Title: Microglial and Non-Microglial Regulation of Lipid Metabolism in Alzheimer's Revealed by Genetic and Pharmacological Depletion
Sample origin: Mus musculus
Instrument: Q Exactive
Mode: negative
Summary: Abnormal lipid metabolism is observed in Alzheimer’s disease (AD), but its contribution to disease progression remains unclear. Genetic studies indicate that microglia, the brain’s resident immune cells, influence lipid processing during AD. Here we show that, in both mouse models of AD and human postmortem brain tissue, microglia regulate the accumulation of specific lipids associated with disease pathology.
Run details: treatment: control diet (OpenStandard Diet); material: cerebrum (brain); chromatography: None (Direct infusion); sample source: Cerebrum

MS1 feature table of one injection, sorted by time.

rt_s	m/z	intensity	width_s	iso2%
171	800.541	1.3e4	13	-
171	601.258	1.3e4	5	-
171	841.499	1.2e4	3	-
171	854.494	1.1e4	4	-
171	598.706	1.1e4	7	-
171	757.934	1.0e4	8	-
171	642.447	1.0e4	8	-
171	683.470	9.8e3	6	-
171	628.909	9.6e3	5	-
171	984.812	6.6e4	17	-
171	619.413	6.6e4	2	-
171	584.949	6.2e4	4	-
171	746.510	5.9e4	4	-
171	790.936	5.8e4	4	-
171	870.943	5.4e4	4	-
171	790.550	5.3e4	5	-
171	806.495	5.3e4	4	-
171	643.445	5.3e4	4	-
171	593.448	5.3e4	4	-
171	906.631	5.0e4	3	-
171	567.948	4.9e4	4	-
171	617.945	4.9e4	4	-
171	816.573	4.9e4	6	-
171	693.444	4.8e4	4	-
171	592.404	4.6e4	2	-
171	941.917	4.6e4	4	-
171	610.449	4.5e4	6	-
171	700.937	4.5e4	2	-
171	761.513	4.5e4	2	-
171	860.939	4.1e4	4	-
171	708.934	4.0e4	4	-
171	724.941	3.9e4	2	-
171	757.383	3.9e4	4	-
171	558.953	3.9e4	4	-
171	843.431	3.7e4	4	-
171	879.497	3.5e4	2	-
171	959.420	3.5e4	3	-
171	608.951	3.5e4	4	-
171	809.429	3.4e4	2	-
171	893.427	3.4e4	2	-
171	749.491	3.3e4	3	-
171	737.491	3.3e4	3	-
171	883.923	3.3e4	3	-
171	863.562	3.2e4	4	-
171	795.441	3.2e4	3	-
171	722.450	3.1e4	2	-
171	760.439	3.1e4	4	-
171	859.426	3.0e4	3	-
171	741.940	3.0e4	5	-
171	684.942	3.0e4	17	-
171	909.423	2.9e4	4	-
171	820.510	2.9e4	3	-
171	780.948	2.8e4	3	-
171	702.513	2.7e4	3	-
171	778.556	2.7e4	16	-
171	577.453	2.7e4	2	-
171	879.604	2.6e4	3	-
171	814.558	2.6e4	2	-
171	761.490	2.6e4	2	-
171	664.346	2.6e4	18	-
171	764.521	2.6e4	2	-
171	658.947	2.6e4	5	-
171	634.335	2.5e4	2	-
171	748.483	2.5e4	5	-
171	740.382	2.5e4	2	-
171	769.499	2.4e4	3	-
171	812.540	2.4e4	7	-
171	886.603	2.4e4	2	-
171	581.273	2.3e4	7	-
171	827.454	2.3e4	4	-
171	805.576	2.3e4	7	-
171	736.484	2.3e4	2	-
171	674.941	2.3e4	2	-
171	924.924	2.2e4	4	-
171	593.284	2.2e4	4	-
171	808.547	2.2e4	17	-
171	807.547	2.1e4	4	-
171	640.946	2.1e4	5	-
171	948.858	2.1e4	5	-
171	860.589	2.1e4	2	-
171	863.607	2.1e4	2	-
171	551.953	2.1e4	7	-
171	740.939	2.0e4	24	-
171	724.482	2.0e4	3	-
171	821.853	2.0e4	4	-
171	727.000	2.0e4	3	-
171	834.948	1.9e4	5	-
171	716.520	1.9e4	3	-
171	986.931	1.9e4	5	-
171	926.869	1.9e4	4	-
171	802.955	1.8e4	5	-
171	784.935	1.8e4	5	-
171	821.543	1.8e4	12	-
171	842.588	1.7e4	2	-
171	728.902	1.7e4	5	-
171	770.431	1.6e4	4	-
171	860.635	1.6e4	6	-
171	772.985	1.6e4	9	-
171	861.545	1.5e4	4	-
171	758.530	1.4e4	6	-
171	678.905	1.4e4	3	-
171	826.877	1.3e4	5	-
171	804.952	1.2e4	8	-
171	866.923	1.2e4	5	-
171	742.440	1.2e4	3	-
171	875.429	1.2e4	4	-
171	752.846	1.1e4	3	-
171	830.530	1.1e4	7	-
171	747.977	1.1e4	7	-
171	785.550	9.2e3	6	-
172	702.962	9.3e3	5	-
173	818.485	1.0e4	19	-
173	813.546	1.0e4	6	-
173	859.520	3.9e4	2	-
173	816.528	2.7e4	15	-
173	810.436	2.2e4	4	-
173	880.942	1.7e4	8	-
173	802.557	1.6e4	17	-
173	959.865	1.4e4	7	-
173	697.487	1.1e4	4	-
173	826.513	1.0e4	7	-
173	721.519	9.5e3	6	-
173	673.551	9.2e3	3	-
175	598.358	8.8e3	4	-
175	727.507	1.1e4	24	-
175	811.895	9.1e3	3	-
176	887.608	1.1e4	10	-
176	575.465	6.6e3	3	-
176	681.354	1.1e4	12	-
177	890.636	6.7e4	9	-
177	891.921	5.0e4	12	-
177	942.805	3.7e4	8	35
177	763.508	3.4e4	11	-
177	841.930	3.1e4	5	-
177	710.443	2.9e4	11	-
177	728.557	2.7e4	15	-
177	950.920	1.9e4	8	-
177	797.529	1.8e4	14	-
177	630.265	1.7e4	4	-
177	971.764	1.7e4	11	-
177	797.546	1.7e4	4	-
177	661.544	1.6e4	10	-
177	678.906	1.5e4	13	-
177	730.545	1.5e4	9	-
177	825.452	1.5e4	12	-
177	597.426	1.4e4	10	-
177	844.604	1.4e4	11	-
177	625.292	1.4e4	5	-
177	777.561	1.4e4	16	-
177	602.251	1.3e4	15	-
177	659.446	1.3e4	8	-
177	635.448	1.3e4	12	-
177	725.489	1.3e4	5	-
177	653.461	1.3e4	13	-
177	779.560	1.3e4	20	-
177	834.566	1.3e4	11	-
177	595.913	1.2e4	5	-
177	925.422	1.2e4	6	-
177	954.839	1.2e4	7	-
177	854.494	1.2e4	5	-
177	701.439	1.1e4	14	-
177	794.566	1.1e4	8	-
178	750.498	1.9e4	5	-
178	585.451	1.7e4	9	-
178	566.440	7.0e4	10	-
178	904.615	4.9e4	10	-
178	567.434	4.7e4	11	-
178	750.542	4.6e4	10	-
178	726.541	4.3e4	10	-
178	767.935	4.1e4	6	-
178	717.938	4.0e4	8	-
178	876.932	3.5e4	13	-
178	957.921	3.3e4	7	-
178	996.971	3.3e4	10	-
178	737.995	3.1e4	6	-
178	904.945	3.0e4	13	-
178	600.944	2.9e4	5	-
178	834.618	2.8e4	4	-
178	600.510	2.8e4	5	-
178	720.515	2.6e4	8	-
178	774.935	2.6e4	13	-
178	649.277	2.5e4	13	-
178	896.978	2.5e4	8	-
178	924.924	2.5e4	8	-
178	940.826	2.4e4	8	-
178	900.922	2.4e4	7	-
178	840.528	2.4e4	14	-
178	907.634	2.4e4	12	-
178	809.515	2.4e4	7	-
178	771.391	2.3e4	8	-
178	844.640	2.3e4	5	-
178	627.450	2.3e4	5	-
178	971.939	2.2e4	6	-
178	761.993	2.2e4	3	-
178	942.420	2.1e4	6	-
178	833.927	2.1e4	7	-
178	943.424	2.1e4	9	-
178	609.286	2.1e4	10	-
178	742.536	2.0e4	8	-
178	844.560	2.0e4	3	-
178	933.920	2.0e4	18	-
178	982.862	2.0e4	8	-
178	734.938	2.0e4	9	-
178	749.530	2.0e4	7	-
178	783.930	1.8e4	6	-
178	937.938	1.8e4	3	-
178	812.533	1.8e4	13	-
178	836.941	1.8e4	8	-
178	907.924	1.8e4	6	-
178	765.565	1.7e4	8	-
178	973.832	1.7e4	8	-
178	748.985	1.7e4	6	-
178	586.494	1.7e4	10	-
178	807.930	1.6e4	6	-
178	853.843	1.6e4	8	-
178	633.323	1.6e4	12	-
178	810.942	1.6e4	9	-
178	794.947	1.6e4	17	-
178	575.442	1.6e4	5	-
178	574.955	1.6e4	6	-
178	685.487	1.6e4	8	-
178	964.865	1.6e4	10	-
178	680.361	1.5e4	13	-
178	778.573	1.5e4	5	-
178	601.258	1.5e4	10	-
178	902.950	1.5e4	13	-
178	624.299	1.5e4	10	-
178	815.561	1.5e4	5	-
178	920.941	1.4e4	7	-
178	613.278	1.4e4	14	-
178	861.546	1.4e4	10	-
178	787.852	1.4e4	9	-
178	683.470	1.3e4	7	-
178	754.572	1.3e4	13	-
178	593.951	1.3e4	8	-
178	969.944	1.3e4	6	-
178	823.578	1.3e4	5	-
178	841.499	1.3e4	5	-
178	728.902	1.3e4	3	-
178	773.992	1.2e4	5	-
178	653.305	1.2e4	7	-
178	659.383	1.2e4	10	-
178	970.841	1.2e4	7	-
178	782.431	1.2e4	8	-
178	559.455	1.2e4	4	-
178	768.436	1.2e4	11	-
178	828.457	1.2e4	4	-
178	710.947	1.1e4	16	-
178	677.447	1.1e4	11	-
178	723.261	1.1e4	5	-
178	598.707	1.1e4	6	-
178	735.977	1.1e4	6	-
178	665.349	1.0e4	15	-
178	761.898	1.0e4	5	-
178	774.526	1.0e4	4	-
179	800.930	3.4e4	8	-
179	983.916	2.0e4	12	-
179	575.954	1.8e4	7	-
179	689.386	1.6e4	8	-
179	681.471	1.6e4	8	-
179	694.954	1.2e4	9	-
179	645.910	8.5e3	8	-
180	850.553	6.5e3	6	-
180	720.857	2.5e4	12	-
180	775.436	1.0e4	6	-
180	575.466	9.8e3	3	-
180	600.703	9.2e3	4	-
181	804.573	5.4e4	8	-
181	743.438	4.6e4	9	-
181	775.545	4.2e4	10	-
181	591.949	3.6e4	7	-
181	891.640	3.6e4	9	-
181	868.947	3.1e4	13	-
181	976.420	3.1e4	8	-
181	832.547	2.7e4	8	-
181	862.605	2.7e4	5	-
181	610.280	2.7e4	16	-
181	977.784	2.4e4	7	-
181	874.927	2.4e4	10	-
181	588.301	2.2e4	5	-
181	568.437	2.1e4	9	-
181	700.525	2.1e4	18	-
181	576.446	2.0e4	7	-
181	786.390	1.8e4	9	-
181	601.950	1.8e4	11	-
181	770.950	1.8e4	16	-
181	655.440	1.7e4	10	-
181	739.000	1.6e4	8	-
181	760.484	1.4e4	8	-
181	650.401	1.2e4	3	-
181	861.891	7.8e3	8	-
181	850.927	3.1e4	13	-
181	780.515	3.0e4	4	-
181	817.932	2.8e4	6	-
181	776.558	2.1e4	10	-
181	722.511	2.0e4	10	-
181	959.922	2.0e4	9	-
181	733.933	1.9e4	8	-
181	993.421	1.5e4	20	-
181	738.957	1.5e4	10	-
181	796.444	1.5e4	13	-
181	786.562	1.4e4	5	-
181	832.605	1.4e4	12	-
181	796.985	1.4e4	10	-
181	726.498	1.3e4	17	-
181	805.518	1.3e4	18	-
181	693.943	1.3e4	4	-
181	765.524	1.3e4	8	-
181	616.369	1.2e4	12	-
181	667.321	1.2e4	10	-
181	811.895	1.2e4	6	-
181	917.485	1.1e4	11	-
181	657.531	1.1e4	4	-
181	818.528	1.0e4	4	-
181	893.930	9.5e3	3	-
181	673.551	9.3e3	6	-
181	736.390	9.0e3	3	-
181	826.557	8.4e3	4	-
181	644.364	7.9e3	4	-
182	967.922	1.3e4	7	-
183	871.946	8.9e3	7	-
183	742.441	1.0e4	7	-
183	568.449	8.1e3	7	-
183	723.977	6.1e3	5	-
183	943.537	5.5e3	7	-
184	907.924	1.1e4	3	-
184	609.451	1.1e4	7	-
184	760.985	1.0e4	6	-
184	970.840	6.1e3	4	-
184	778.899	1.2e4	5	-
184	747.476	1.2e4	11	-
184	724.985	1.0e4	8	-
184	674.375	9.4e3	2	-
184	651.947	9.1e3	6	-
184	642.447	8.3e3	5	-
184	772.985	8.0e3	3	-
186	901.425	6.8e3	5	-
186	560.953	6.2e3	4	-
190	778.556	2.5e4	3	-
190	716.520	1.7e4	3	-
190	776.558	1.7e4	3	-
190	744.552	1.7e4	4	-
190	958.788	1.6e4	3	-
190	860.635	1.6e4	3	-
190	778.573	1.5e4	3	-
190	661.544	1.5e4	3	-
190	800.541	1.0e4	2	-
190	603.271	9.9e3	4	-
190	826.513	9.8e3	8	-
190	600.704	8.9e3	4	-
190	984.937	8.8e3	6	-
190	775.436	8.6e3	5	-
190	859.872	8.0e3	3	-
190	843.933	7.8e3	7	-
190	901.526	7.8e3	5	-
190	821.543	1.2e4	4	-
190	844.604	1.1e4	3	-
190	917.485	8.5e3	4	-
191	890.635	5.1e4	3	-
191	806.494	4.6e4	3	-
191	878.600	4.4e4	3	-
191	904.615	4.3e4	3	-
191	737.995	3.0e4	3	-
191	681.441	2.9e4	3	-
191	863.562	2.9e4	3	-
191	804.515	2.6e4	3	-
191	702.513	2.5e4	3	-
191	820.510	2.4e4	3	-
191	806.544	2.4e4	4	-
191	723.494	2.1e4	3	-
191	817.576	2.1e4	3	-
191	812.540	2.1e4	3	-
191	780.515	2.0e4	3	-
191	907.634	1.9e4	3	-
191	942.419	1.9e4	3	-
191	750.498	1.8e4	3	-
191	784.547	1.7e4	3	-
191	769.499	1.6e4	3	-
191	844.560	1.3e4	5	-
191	739.507	1.2e4	5	-
191	809.550	1.2e4	6	-
191	760.484	1.1e4	5	-
191	815.561	1.1e4	3	-
191	730.545	1.1e4	4	-
191	748.985	1.1e4	14	-
191	834.566	1.0e4	4	-
191	786.562	1.0e4	5	-
191	966.848	9.9e3	10	-
191	681.354	9.8e3	3	-
191	692.444	9.8e3	8	-
191	828.458	9.8e3	5	-
191	728.902	9.3e3	11	-
191	640.295	9.1e3	4	-
191	876.620	9.0e3	3	-
191	638.293	8.7e3	3	-
191	841.531	8.7e3	4	-
191	826.877	8.2e3	12	-
191	855.498	8.2e3	5	-
191	718.440	8.1e3	9	-
194	635.447	7.2e3	3	-
